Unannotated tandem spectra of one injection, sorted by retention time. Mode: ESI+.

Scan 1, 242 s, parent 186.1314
vs, over 50% | 163.1141
s, 20 to 50% | 186.1297, 181.1259
m, 5 to 20% | 182.1310, 181.9532, 176.9996, 167.1364, 166.9811, 165.1203, 164.1139, 164.0605, 151.0112, 146.9748, 145.1048, 140.0431, 124.9731, 107.0491, 84.9594

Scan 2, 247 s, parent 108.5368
vs, over 50% | 98.5131
m, 5 to 20% | 96.0097, 93.5234, 87.0041

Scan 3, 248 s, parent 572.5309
vs, over 50% | 526.5134
m, 5 to 20% | 535.5052, 526.9995, 480.4848, 474.9127, 451.3639, 424.1514, 408.1069, 391.2895, 380.8386, 326.0954, 321.9427, 248.9627, 208.9714, 162.0501, 149.0140, 131.0024, 83.0221

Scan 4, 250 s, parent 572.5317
vs, over 50% | 526.5069
m, 5 to 20% | 570.2288, 546.9459, 543.5085, 539.0791, 526.4418, 479.1067, 469.3533, 425.9970, 419.9428, 411.9949, 372.7782, 345.0901, 341.9338, 321.9411, 204.0907, 184.0057, 143.0069

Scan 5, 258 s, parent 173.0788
vs, over 50% | 173.0768, 150.0138, 132.0035
m, 5 to 20% | 164.9793, 161.0381, 151.9431, 149.9463, 148.9841, 130.9425, 125.9919, 104.0101, 90.9057, 84.9582
w, up to 5% | 167.9579

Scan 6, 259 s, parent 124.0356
vs, over 50% | 124.0386
s, 20 to 50% | 106.0280
m, 5 to 20% | 118.0627, 113.9660

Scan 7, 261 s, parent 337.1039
vs, over 50% | 337.1081
m, 5 to 20% | 335.2180, 331.2132, 297.9802, 285.0106, 280.9600, 268.9550, 239.0431, 168.9912
w, up to 5% | 335.1541, 335.0764, 334.2350, 331.1236, 290.1440, 265.0994, 230.9678, 153.1333, 78.0170

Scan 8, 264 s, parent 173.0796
vs, over 50% | 150.0141
s, 20 to 50% | 173.0782
m, 5 to 20% | 171.0181, 167.9496, 152.1430, 149.9409, 143.9955, 131.9303, 80.9985

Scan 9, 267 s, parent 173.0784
vs, over 50% | 173.0804, 150.0143
s, 20 to 50% | 132.0034
m, 5 to 20% | 151.9371, 149.9426, 145.1856, 141.0726, 125.9914, 122.0206, 120.0612, 100.9904

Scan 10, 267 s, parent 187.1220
vs, over 50% | 187.1229
m, 5 to 20% | 181.9733, 176.0730, 171.1315, 166.0788, 164.9852, 144.9941, 142.9657, 131.0031, 127.0900, 119.9733, 113.9693
w, up to 5% | 181.9541, 181.1324, 163.9366, 163.1146, 157.9886, 98.9729

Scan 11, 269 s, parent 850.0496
vs, over 50% | 808.0021
s, 20 to 50% | 850.0515, 809.0042
m, 5 to 20% | 846.1849, 789.8730, 730.8291, 676.9761, 675.9673, 672.8405, 610.4852, 484.2183, 445.9232, 394.1777, 321.1381, 310.9608, 254.8686, 243.1364, 175.9934

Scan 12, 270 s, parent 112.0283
vs, over 50% | 112.0286
m, 5 to 20% | 108.9551, 93.0216, 89.0080, 88.0241, 84.0153, 75.0107

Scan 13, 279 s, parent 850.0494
vs, over 50% | 808.0026
m, 5 to 20% | 847.5690, 808.9840, 683.3973, 675.9698, 673.9965, 655.9846, 545.7816, 487.4508, 480.9875, 431.9677, 416.8811, 404.3371, 402.8092, 374.9712, 357.9484, 319.8893, 227.0043

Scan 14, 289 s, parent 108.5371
vs, over 50% | 87.0028
s, 20 to 50% | 105.0174, 87.1027
m, 5 to 20% | 87.0276

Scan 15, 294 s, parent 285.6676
vs, over 50% | 263.1519, 233.1333, 224.1279
s, 20 to 50% | 277.1314, 274.9255, 272.1471, 260.1506, 254.3163, 250.0603, 215.1196, 211.1187, 197.0981, 169.0061, 164.0741, 152.0426, 150.0676, 119.0133, 86.0714

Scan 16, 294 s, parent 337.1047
vs, over 50% | 337.1039
m, 5 to 20% | 322.9476, 310.8772, 308.0684, 288.9893, 280.9805, 280.9482, 273.1352, 260.8995, 236.9327, 233.8679, 212.9596, 192.9961, 189.1632, 181.1611, 149.0188, 132.0143, 99.1126

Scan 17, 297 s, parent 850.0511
vs, over 50% | 850.0486, 807.9961
m, 5 to 20% | 808.9955, 808.0536, 756.7647, 737.3970, 675.9810, 654.6295, 623.8653, 563.9681, 512.5078, 389.9306, 377.9625, 284.1559, 276.1770, 266.9358, 227.9287, 173.0827

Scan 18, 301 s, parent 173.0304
vs, over 50% | 150.0141
m, 5 to 20% | 165.0054, 150.8488, 149.9423, 148.9787, 131.9280, 88.0036

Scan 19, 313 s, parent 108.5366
vs, over 50% | 96.0104
s, 20 to 50% | 93.0222, 86.0093

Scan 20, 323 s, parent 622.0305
vs, over 50% | 622.0290
m, 5 to 20% | 540.0040, 329.9662
w, up to 5% | 616.3102, 602.9697, 572.5496, 528.8463, 517.3365, 475.9882, 392.0380, 377.2243, 299.7536, 288.9391, 287.9451, 245.9367, 243.9446, 204.9757, 150.9084

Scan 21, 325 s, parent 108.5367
vs, over 50% | 105.0305, 95.0100, 87.0020, 85.9920

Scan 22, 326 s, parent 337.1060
vs, over 50% | 337.1067
m, 5 to 20% | 335.1941, 332.9728, 331.2094, 315.0681, 293.1974, 263.0240, 254.9426, 242.9664, 241.2128, 219.9893, 208.9906, 205.0887, 184.9835, 171.1194, 146.9972, 130.0084, 80.9478

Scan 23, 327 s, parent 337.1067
vs, over 50% | 337.1046
s, 20 to 50% | 317.1442
m, 5 to 20% | 335.1752, 334.1777, 331.2165, 327.0389, 318.9185, 288.0239, 248.9341, 246.8985, 235.1361, 216.9815, 216.9215, 212.1203, 199.9928, 186.9863, 136.1209, 112.9807

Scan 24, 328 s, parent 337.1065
vs, over 50% | 337.1061
m, 5 to 20% | 335.2318, 335.1732, 331.2238, 319.8400, 296.9308, 294.9610, 292.0130, 281.1427, 239.0051, 219.0155, 200.9408, 186.9886, 175.0161, 132.0096, 117.9914
w, up to 5% | 221.2233, 138.9456

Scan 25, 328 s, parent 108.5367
vs, over 50% | 98.5123
s, 20 to 50% | 97.5159, 96.0115, 87.0044
m, 5 to 20% | 106.5196, 97.8219, 97.1920

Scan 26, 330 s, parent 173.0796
vs, over 50% | 150.0146
s, 20 to 50% | 149.9407
m, 5 to 20% | 171.0140, 170.0060, 169.9489, 167.9947, 157.0098, 147.0493, 132.0022, 131.9301, 108.9141
w, up to 5% | 151.0693

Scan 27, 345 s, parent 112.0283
vs, over 50% | 112.0298
s, 20 to 50% | 106.0268, 100.0023, 97.0273, 93.0181, 88.0242, 75.0059
m, 5 to 20% | 103.0416, 79.0169

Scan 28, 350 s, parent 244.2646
vs, over 50% | 244.2606
m, 5 to 20% | 226.1804, 221.0348, 212.0790, 199.0783, 161.0597, 149.0122, 132.9708, 115.0379, 80.9499

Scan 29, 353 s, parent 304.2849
vs, over 50% | 304.2820
m, 5 to 20% | 256.2607, 118.0911
w, up to 5% | 287.2793, 286.9389, 260.0758, 255.9917, 247.9694, 247.2787, 242.2536, 240.0467, 235.0859, 221.9872, 211.2019, 193.9959, 192.8787, 122.0856, 104.0714

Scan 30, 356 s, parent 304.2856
vs, over 50% | 256.2650, 249.0122, 241.9749, 230.9922, 200.9662, 176.9309, 123.0833
s, 20 to 50% | 287.2824, 274.0184, 266.2157, 265.0099, 262.9226, 260.9824, 240.9861, 234.9626, 216.1362, 159.0399, 84.9607

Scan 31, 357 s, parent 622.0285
vs, over 50% | 622.0295
m, 5 to 20% | 540.0153, 455.9836, 374.0640, 331.9529, 245.9387
w, up to 5% | 510.9749, 483.4841, 475.9877, 471.0480, 465.0941, 289.9474, 287.9461, 269.9376, 246.9209, 229.9254, 224.9752, 206.9641

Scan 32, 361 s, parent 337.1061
vs, over 50% | 337.1063
m, 5 to 20% | 317.0956, 315.6583, 312.8696, 303.1141, 292.8884, 281.1357, 265.9948, 250.1368, 249.0244, 248.8752, 241.9558, 233.0029, 200.9883, 194.1086, 149.0119, 135.1192, 76.8765

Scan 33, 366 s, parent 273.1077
vs, over 50% | 273.1075, 206.0706
s, 20 to 50% | 245.0920, 236.0847, 139.0330, 119.0872, 117.0207
m, 5 to 20% | 258.1537, 219.0402, 214.0566, 209.0337, 207.0074, 186.0991, 169.0491, 156.0458, 155.0066, 130.9986, 127.0393

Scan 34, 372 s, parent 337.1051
vs, over 50% | 337.1037
m, 5 to 20% | 311.1946, 282.9950, 279.9763, 277.2112, 269.9573, 263.0042, 248.9139, 248.0259, 230.9947, 225.9549, 221.0446, 217.0692, 195.0168, 191.0246, 170.9037, 168.9906, 137.0614

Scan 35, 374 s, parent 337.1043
vs, over 50% | 337.1082
m, 5 to 20% | 331.2147, 329.8637, 312.8575, 305.0449, 300.1026, 299.0938, 296.9384, 295.1170, 280.9384, 263.9449, 233.7696, 215.0588, 192.8578, 184.9885, 176.9944, 174.9042, 159.0260

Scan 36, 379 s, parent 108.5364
vs, over 50% | 97.0306, 96.0131, 87.0023
s, 20 to 50% | 93.0191

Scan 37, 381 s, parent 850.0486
vs, over 50% | 807.9961
s, 20 to 50% | 850.0448
m, 5 to 20% | 809.0057, 761.1860, 733.8795, 689.7383, 636.7539, 599.9623, 451.9728, 439.8416, 421.0627, 412.9274, 348.8755, 251.0476, 245.9390, 238.9024, 212.9141, 210.0889

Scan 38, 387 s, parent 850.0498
vs, over 50% | 850.0383, 808.0052
s, 20 to 50% | 563.9462
m, 5 to 20% | 809.0049, 807.8936, 800.9506, 791.0353, 765.0260, 757.6501, 742.6597, 675.9745, 648.7767, 641.0645, 640.9581, 612.4769, 245.9197, 176.0027, 169.1330

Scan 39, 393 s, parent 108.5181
vs, over 50% | 96.0105, 86.0069
s, 20 to 50% | 99.9477, 93.0199, 86.9698, 77.9991

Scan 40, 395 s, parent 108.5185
vs, over 50% | 98.5126
m, 5 to 20% | 99.5139, 99.4796, 97.5165, 97.4836

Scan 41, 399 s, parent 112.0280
vs, over 50% | 112.0288, 88.0053
s, 20 to 50% | 110.0158, 107.0093, 99.0196, 98.0035, 89.0055, 88.9858, 88.0281
m, 5 to 20% | 107.1272, 97.0251

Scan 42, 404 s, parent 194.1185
vs, over 50% | 194.1201
s, 20 to 50% | 167.0264
m, 5 to 20% | 185.0209, 177.0562, 177.0323, 173.0480, 170.9420, 169.9861, 169.9518, 169.0146, 166.9953, 152.0399, 149.0113, 139.1090, 135.0438, 130.9996, 90.9663
w, up to 5% | 149.0533

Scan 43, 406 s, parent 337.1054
vs, over 50% | 337.1077
m, 5 to 20% | 335.2048, 321.0365, 314.2090, 313.1138, 311.1851, 310.9104, 307.0458, 295.0196, 287.9587, 278.0325, 277.2005, 268.9768, 192.0169, 189.0170, 178.1195, 176.9583, 123.0836

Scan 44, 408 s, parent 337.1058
vs, over 50% | 337.1074
m, 5 to 20% | 335.2202, 331.2206, 326.9050, 319.9425, 317.1440, 311.9036, 310.3342, 304.1423, 296.8920, 285.9289, 274.9207, 262.8619, 250.0854, 217.0723, 186.9843, 169.0387, 99.9854

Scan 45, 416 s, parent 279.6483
vs, over 50% | 172.9523, 104.1061, 95.0872
s, 20 to 50% | 278.0872, 250.1204, 229.0777, 227.0031, 222.0683, 220.9347, 216.9749, 215.0249, 213.9759, 184.0504, 179.0558, 158.0415, 124.9974, 112.9888, 86.0977

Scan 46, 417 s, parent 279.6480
vs, over 50% | 240.1001, 198.9624, 184.0663, 181.0270, 104.1071
s, 20 to 50% | 271.1514, 251.7720, 239.2101, 228.9800, 188.0067, 186.0778, 167.0424, 154.9426, 136.9311, 131.0024, 124.9992, 95.0851, 86.0949

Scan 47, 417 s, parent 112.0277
vs, over 50% | 110.0164, 107.0151, 100.0133, 98.0095, 97.0113
s, 20 to 50% | 102.0240, 97.0297, 93.0183, 88.0276
m, 5 to 20% | 106.0024

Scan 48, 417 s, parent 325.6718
vs, over 50% | 289.1535, 184.0758, 167.0441
s, 20 to 50% | 279.8962, 278.9940, 271.1092, 254.9343, 240.0661, 239.8867, 213.0965, 184.0245, 180.9586, 135.9272, 124.9995, 98.9723
m, 5 to 20% | 280.2875, 216.9807, 182.9554

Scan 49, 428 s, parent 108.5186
vs, over 50% | 96.0106
s, 20 to 50% | 87.0037, 86.0072

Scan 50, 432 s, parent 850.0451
vs, over 50% | 808.0018
s, 20 to 50% | 850.0549, 808.9979
m, 5 to 20% | 846.6480, 766.9512, 747.2292, 675.9918, 567.2732, 563.9686, 555.7377, 438.9827, 431.9486, 411.0290, 299.9837, 271.0566, 245.9416, 236.9397, 183.9538

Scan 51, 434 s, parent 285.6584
vs, over 50% | 280.8125, 277.1477, 277.0233, 266.2217, 259.1508, 184.0794, 167.0470, 141.1265, 124.9519, 104.1088, 83.0494
s, 20 to 50% | 274.0339, 265.9386, 263.9102, 224.1023, 217.7777, 129.0105, 118.9224

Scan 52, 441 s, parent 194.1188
vs, over 50% | 170.0114, 135.0450
s, 20 to 50% | 192.0167, 176.9939, 170.9763, 142.1161, 137.9619, 95.0511

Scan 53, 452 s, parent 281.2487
vs, over 50% | 281.2465, 271.1271, 256.9606, 251.9803, 245.9623, 239.9865, 197.1579, 196.8690, 163.0137, 149.0170, 139.1515, 121.8831, 112.9916, 110.1057, 109.1048, 104.1111, 83.0855
s, 20 to 50% | 274.9781

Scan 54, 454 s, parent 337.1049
vs, over 50% | 337.1048
m, 5 to 20% | 335.2305, 331.2071, 313.2053, 306.8530, 298.9734, 298.0620, 295.1948, 292.8781, 289.9676, 265.0315, 232.9344, 219.0067, 218.8775, 186.9234, 137.0580, 128.0626, 91.9507

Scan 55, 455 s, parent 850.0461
vs, over 50% | 808.0123
s, 20 to 50% | 850.0438, 809.0062, 807.9621
m, 5 to 20% | 837.6550, 770.4117, 733.0439, 687.9114, 616.0427, 596.0469, 564.0131, 563.9579, 545.9691, 489.1772, 444.0650, 319.9313, 245.9326, 241.9705

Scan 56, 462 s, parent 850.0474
vs, over 50% | 808.0016
s, 20 to 50% | 850.0516, 675.9785
m, 5 to 20% | 809.9870, 809.0064, 807.8802, 757.0337, 754.3566, 752.9832, 719.5549, 582.8578, 559.7753, 514.2525, 420.0370, 289.9425, 246.9228, 245.9339, 171.0826

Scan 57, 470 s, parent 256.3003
vs, over 50% | 256.3028
m, 5 to 20% | 234.0205, 232.9239, 231.9025, 226.1353, 223.0492, 221.0359, 219.1887, 215.9998, 214.9200, 212.9377, 203.8865, 171.9208, 164.9876, 149.0090, 130.9994, 123.1146, 115.9570

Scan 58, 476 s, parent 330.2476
vs, over 50% | 330.2502
m, 5 to 20% | 313.2104, 312.2130, 304.9635, 298.0897, 295.9385, 263.8883, 243.2185, 234.9660, 226.2529, 216.9087, 206.1881, 202.9975, 152.9343, 122.0272, 111.1188, 97.1029, 95.0148

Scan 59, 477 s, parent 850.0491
vs, over 50% | 850.0486, 807.9935, 184.0734
m, 5 to 20% | 795.7446, 794.9969, 752.0110, 739.9642, 677.0178, 654.8686, 646.7725, 563.1464, 534.9509, 531.8342, 518.9458, 439.9529, 428.4875, 260.0516, 172.1137

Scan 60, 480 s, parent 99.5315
vs, over 50% | 97.0091
s, 20 to 50% | 97.0291, 96.0081, 86.0046

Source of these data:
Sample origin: Mus musculus
Mass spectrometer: maXis
Sample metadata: material: small intestine
Data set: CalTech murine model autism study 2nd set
